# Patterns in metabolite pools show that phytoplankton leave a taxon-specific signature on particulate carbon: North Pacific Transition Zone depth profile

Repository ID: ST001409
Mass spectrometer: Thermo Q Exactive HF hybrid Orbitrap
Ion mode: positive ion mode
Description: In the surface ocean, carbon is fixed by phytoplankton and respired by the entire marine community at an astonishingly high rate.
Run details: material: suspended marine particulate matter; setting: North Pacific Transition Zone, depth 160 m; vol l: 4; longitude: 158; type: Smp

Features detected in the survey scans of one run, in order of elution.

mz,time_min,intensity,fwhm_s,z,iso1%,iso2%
186.222,5.33,3.5e4,73,-,-,-
417.775,5.34,2.3e5,10,-,-,-
283.819,5.34,2.2e5,12,-,-,-
502.711,5.34,2.0e5,9,-,-,-
234.912,5.34,2.0e5,15,-,-,-
504.709,5.34,1.7e5,9,-,-,-
221.095,5.34,1.2e5,15,-,-,-
368.822,5.34,9.2e4,18,-,-,-
506.708,5.34,9.2e4,10,-,-,-
500.713,5.34,8.3e4,10,-,-,-
202.108,5.34,6.0e4,35,-,-,-
370.820,5.34,5.9e4,13,-,-,-
319.054,5.34,5.8e4,16,-,-,-
317.041,5.34,5.5e4,13,-,-,-
189.002,5.34,5.2e4,85,-,-,-
341.919,5.34,5.0e4,11,-,-,-
549.813,5.34,4.3e4,13,-,-,-
165.077,5.34,4.1e4,122,-,-,-
187.999,5.34,3.7e4,13,-,-,-
105.954,5.36,1.9e5,23,-,-,-
281.821,5.36,1.4e5,14,-,-,-
312.909,5.36,8.8e4,39,-,-,-
535.798,5.36,5.1e4,23,-,-,-
122.547,5.36,4.3e4,26,-,-,-
375.960,5.36,4.2e4,15,-,-,-
155.118,5.36,4.2e4,87,-,-,-
414.989,5.37,1.4e5,46,-,-,-
105.045,5.37,5.9e4,36,-,-,-
152.071,5.37,4.8e4,39,-,-,-
252.940,5.37,4.8e4,12,-,-,-
244.119,5.37,4.7e4,86,-,-,-
326.925,5.37,4.6e4,58,-,-,-
230.102,5.37,3.8e4,15,-,-,-
215.106,5.39,2.0e5,14,-,-,-
145.979,5.39,1.7e5,25,-,-,-
339.345,5.39,1.2e5,101,-,-,-
168.077,5.39,1.1e5,477,-,-,-
166.109,5.39,4.1e4,70,-,-,-
115.050,5.39,4.1e4,193,-,-,-
206.129,5.39,3.8e4,146,-,-,-
148.087,5.40,1.2e5,289,-,-,-
281.888,5.40,8.4e4,37,-,-,-
425.178,5.40,6.1e4,187,-,-,-
243.593,5.40,4.4e4,21,-,-,-
353.352,5.40,4.2e4,41,-,-,-
239.149,5.40,3.8e4,7,-,-,-
353.207,5.42,9.1e4,320,-,-,-
197.122,5.42,5.5e4,14,-,-,-
226.180,5.42,4.6e4,6,-,-,-
177.077,5.42,4.0e4,43,-,-,-
128.107,5.42,3.7e4,74,-,-,-
275.143,5.42,3.7e4,16,-,-,-
201.113,5.42,3.6e4,17,-,-,-
100.051,5.42,3.5e4,20,-,-,-
279.889,5.43,2.1e5,66,-,-,-
117.147,5.43,2.1e5,376,-,-,-
119.061,5.43,6.3e4,24,-,-,-
139.052,5.43,5.6e4,6,-,-,-
196.116,5.43,4.5e4,21,-,-,-
208.108,5.43,4.4e4,41,-,-,-
316.285,5.43,3.9e4,135,-,-,-
262.144,5.43,3.7e4,6,-,-,-
399.394,5.43,3.6e4,19,-,-,-
366.210,5.43,3.6e4,13,-,-,-
73.532,5.43,3.6e4,9,-,-,-
158.118,5.45,7.4e4,48,-,-,-
199.181,5.45,7.3e4,28,-,-,-
91.095,5.45,5.2e4,194,-,-,-
241.003,5.45,4.2e4,8,-,-,-
242.284,5.45,3.9e4,15,-,-,-
150.091,5.45,3.5e4,14,-,-,-
145.076,5.47,5.2e4,294,-,-,-
147.055,5.50,3.8e4,41,-,-,-
168.088,5.50,3.7e4,14,-,-,-
166.117,5.50,3.6e4,6,-,-,-
370.234,5.51,8.4e4,290,-,-,-
140.062,5.51,5.7e4,20,-,-,-
153.139,5.51,4.7e4,190,-,-,-
107.049,5.51,3.9e4,77,-,-,-
274.274,5.51,3.8e4,69,-,-,-
139.052,5.53,6.3e4,6,-,-,-
204.113,5.53,5.3e4,125,-,-,-
122.097,5.53,4.3e4,79,-,-,-
284.295,5.53,4.0e4,66,-,-,-
308.197,5.53,3.9e4,20,-,-,-
117.102,5.53,3.7e4,26,-,-,-
142.123,5.54,4.4e4,10,-,-,-
142.052,5.54,3.7e4,18,-,-,-
539.712,5.54,3.6e4,14,-,-,-
244.263,5.56,3.9e4,54,-,-,-
126.086,5.56,3.7e4,5,-,-,-
279.019,5.57,4.7e4,103,-,-,-
284.197,5.57,4.3e4,12,-,-,-
240.171,5.57,3.7e4,22,-,-,-
111.075,5.57,3.6e4,14,-,-,-
97.992,5.57,3.6e4,7,-,-,-
339.621,5.59,5.6e4,7,-,-,-
115.050,5.59,3.4e4,5,-,-,-
180.096,5.60,8.7e4,22,-,-,-
550.708,5.60,6.1e4,19,-,-,-
331.201,5.60,4.3e4,209,-,-,-
280.121,5.60,3.9e4,30,-,-,-
174.022,5.62,1.3e5,15,-,-,-
326.151,5.62,3.8e4,13,-,-,-
342.218,5.62,3.5e4,11,-,-,-
144.102,5.62,3.5e4,16,-,-,-
133.076,5.62,3.4e4,32,-,-,-
134.090,5.63,1.5e5,27,-,-,-
96.045,5.63,9.5e4,74,-,-,-
332.186,5.63,5.2e4,92,-,-,-
657.255,5.63,4.9e4,83,-,-,-
329.622,5.63,3.7e4,8,-,-,-
488.844,5.65,3.8e4,15,-,-,-
225.123,5.65,3.7e4,45,-,-,-
366.210,5.65,3.4e4,5,-,-,-
178.097,5.66,8.3e4,261,-,-,-
318.170,5.70,3.7e4,28,-,-,-
133.084,5.71,8.3e4,28,-,-,-
446.169,5.71,7.0e4,80,-,-,-
188.128,5.73,5.6e4,115,-,-,-
280.169,5.74,3.4e4,10,-,-,-
656.253,5.80,1.6e5,77,-,-,-
339.621,5.80,4.5e4,9,-,-,-
135.097,5.82,1.3e5,30,-,-,-
144.081,5.82,4.5e4,18,-,-,-
184.108,5.82,4.1e4,24,-,-,-
126.055,5.82,3.8e4,197,-,-,-
256.263,5.82,3.6e4,55,-,-,-
144.077,5.82,3.6e4,28,-,-,-
182.109,5.83,8.0e4,25,-,-,-
539.711,5.83,3.5e4,7,-,-,-
311.020,5.85,5.4e4,42,-,-,-
191.129,5.86,3.7e4,17,-,-,-
167.089,5.89,8.4e4,22,-,-,-
103.055,5.89,5.8e4,28,-,-,-
121.072,5.89,4.7e4,11,-,-,-
130.134,5.89,3.9e4,83,-,-,-
434.669,5.91,5.2e4,48,2,82,-
329.623,5.91,4.5e4,7,-,-,-
421.233,5.91,3.5e4,16,-,-,-
174.137,5.92,2.2e5,27,-,-,-
128.131,5.92,1.2e5,26,-,-,-
121.084,5.92,5.6e4,26,-,-,-
135.102,5.92,3.8e4,40,-,-,-
104.107,5.92,3.5e4,36,-,-,-
253.093,5.99,4.8e4,34,-,-,-
161.096,6.00,4.3e4,5,-,-,-
272.150,6.00,3.6e4,19,-,-,-
204.124,6.03,4.8e4,255,-,-,-
240.171,6.03,3.5e4,18,-,-,-
174.113,6.05,4.9e4,46,-,-,-
275.143,6.05,4.0e4,26,-,-,-
275.937,6.05,3.4e4,5,-,-,-
539.712,6.05,3.4e4,20,-,-,-
301.176,6.06,4.4e4,45,-,-,-
149.060,6.06,3.6e4,12,-,-,-
314.146,6.06,3.4e4,14,-,-,-
283.165,6.08,4.6e4,79,-,-,-
242.284,6.08,3.9e4,5,-,-,-
244.133,6.08,3.7e4,36,-,-,-
122.060,6.08,3.6e4,33,-,-,-
328.202,6.08,3.5e4,9,-,-,-
218.139,6.08,3.5e4,36,-,-,-
195.081,6.09,1.3e5,50,-,-,-
195.124,6.09,5.9e4,167,-,-,-
126.086,6.09,4.2e4,67,-,-,-
227.538,6.09,3.6e4,14,-,-,-
142.123,6.11,4.9e4,58,-,-,-
193.002,6.11,3.8e4,32,-,-,-
161.082,6.11,3.5e4,12,-,-,-
315.043,6.12,3.5e4,24,-,-,-
84.058,6.14,9.7e4,433,-,-,-
114.128,6.14,5.3e4,226,-,-,-
191.129,6.14,4.9e4,14,-,-,-
166.117,6.14,4.9e4,57,-,-,-
413.778,6.14,4.5e4,7,-,-,-
105.045,6.14,4.5e4,75,-,-,-
176.093,6.14,3.9e4,41,-,-,-
279.019,6.14,3.7e4,21,-,-,-
400.973,6.14,3.5e4,16,-,-,-
206.129,6.14,3.5e4,20,-,-,-
133.076,6.14,3.4e4,15,-,-,-
399.911,6.15,8.0e4,129,-,-,-
170.129,6.15,4.8e4,105,-,-,-
288.144,6.15,4.7e4,274,-,-,-
117.102,6.15,3.6e4,17,-,-,-
434.168,6.17,9.4e4,106,-,-,-
380.174,6.17,6.4e4,74,-,-,-
196.144,6.17,4.7e4,98,-,-,-
211.300,6.17,3.6e4,6,-,-,-
336.147,6.17,3.4e4,35,-,-,-
213.094,6.18,1.3e5,18,-,-,-
150.103,6.18,1.2e5,502,-,-,-
204.113,6.18,4.5e4,49,-,-,-
226.180,6.18,3.6e4,70,-,-,-
150.091,6.18,3.6e4,36,-,-,-
169.134,6.18,3.5e4,11,-,-,-
353.352,6.20,3.6e4,11,-,-,-
192.123,6.21,1.1e5,28,-,-,-
243.149,6.21,8.4e4,346,-,-,-
